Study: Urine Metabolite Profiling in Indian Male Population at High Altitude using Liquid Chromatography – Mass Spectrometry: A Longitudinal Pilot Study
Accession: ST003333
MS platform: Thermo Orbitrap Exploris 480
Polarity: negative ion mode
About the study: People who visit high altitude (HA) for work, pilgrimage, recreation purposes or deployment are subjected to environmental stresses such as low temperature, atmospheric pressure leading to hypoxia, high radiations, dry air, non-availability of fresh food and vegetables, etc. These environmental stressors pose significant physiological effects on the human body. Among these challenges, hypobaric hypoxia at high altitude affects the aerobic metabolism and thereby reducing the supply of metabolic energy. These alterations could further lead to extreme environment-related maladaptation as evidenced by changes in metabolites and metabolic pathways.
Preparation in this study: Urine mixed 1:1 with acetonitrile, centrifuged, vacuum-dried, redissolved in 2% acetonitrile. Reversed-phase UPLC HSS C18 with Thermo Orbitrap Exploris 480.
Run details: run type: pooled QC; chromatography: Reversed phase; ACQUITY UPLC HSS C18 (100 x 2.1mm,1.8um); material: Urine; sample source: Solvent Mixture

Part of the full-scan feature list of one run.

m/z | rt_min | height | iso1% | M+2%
457.1698 | 6.49 | 6.9e6 | 21 | -
549.1663 | 6.49 | 6.5e6 | 28 | -
279.0533 | 6.49 | 5.5e6 | - | -
446.2095 | 6.49 | 5.0e6 | - | -
391.1957 | 6.49 | 3.3e6 | - | -
251.0122 | 6.49 | 3.0e6 | - | -
378.1579 | 6.49 | 1.9e6 | - | -
380.1733 | 6.49 | 1.8e6 | - | -
801.3155 | 6.49 | 1.8e6 | - | -
301.1282 | 6.49 | 1.8e6 | - | -
329.1230 | 6.51 | 1.6e7 | 15 | -
287.1489 | 6.51 | 1.5e7 | - | -
332.1161 | 6.51 | 7.4e6 | - | -
491.1919 | 6.51 | 5.7e6 | - | -
334.1318 | 6.51 | 5.5e6 | - | -
346.1315 | 6.51 | 4.9e6 | - | -
405.1209 | 6.51 | 4.8e6 | - | -
278.1022 | 6.51 | 4.4e6 | - | -
309.1003 | 6.51 | 3.9e6 | - | -
317.1594 | 6.51 | 2.1e6 | - | -
491.1547 | 6.51 | 1.9e6 | - | -
229.0167 | 6.53 | 1.6e7 | - | -
285.1332 | 6.53 | 1.6e7 | 19 | -
370.1314 | 6.53 | 6.3e6 | 37 | -
394.1525 | 6.53 | 4.6e6 | - | -
127.0761 | 6.53 | 4.4e6 | - | -
362.1626 | 6.53 | 4.4e6 | - | -
368.1700 | 6.53 | 3.9e6 | - | -
384.1107 | 6.53 | 3.4e6 | - | -
489.1385 | 6.53 | 3.2e6 | - | -
193.0498 | 6.53 | 3.1e6 | - | -
250.9679 | 6.53 | 2.9e6 | - | -
326.1597 | 6.53 | 2.7e6 | - | -
253.1435 | 6.53 | 2.6e6 | - | -
149.0603 | 6.53 | 2.1e6 | - | -
637.2148 | 6.53 | 2.0e6 | - | -
369.0812 | 6.54 | 1.6e7 | - | -
369.1176 | 6.54 | 1.4e7 | 20 | -
303.0976 | 6.54 | 1.2e7 | - | -
387.1104 | 6.54 | 8.5e6 | - | -
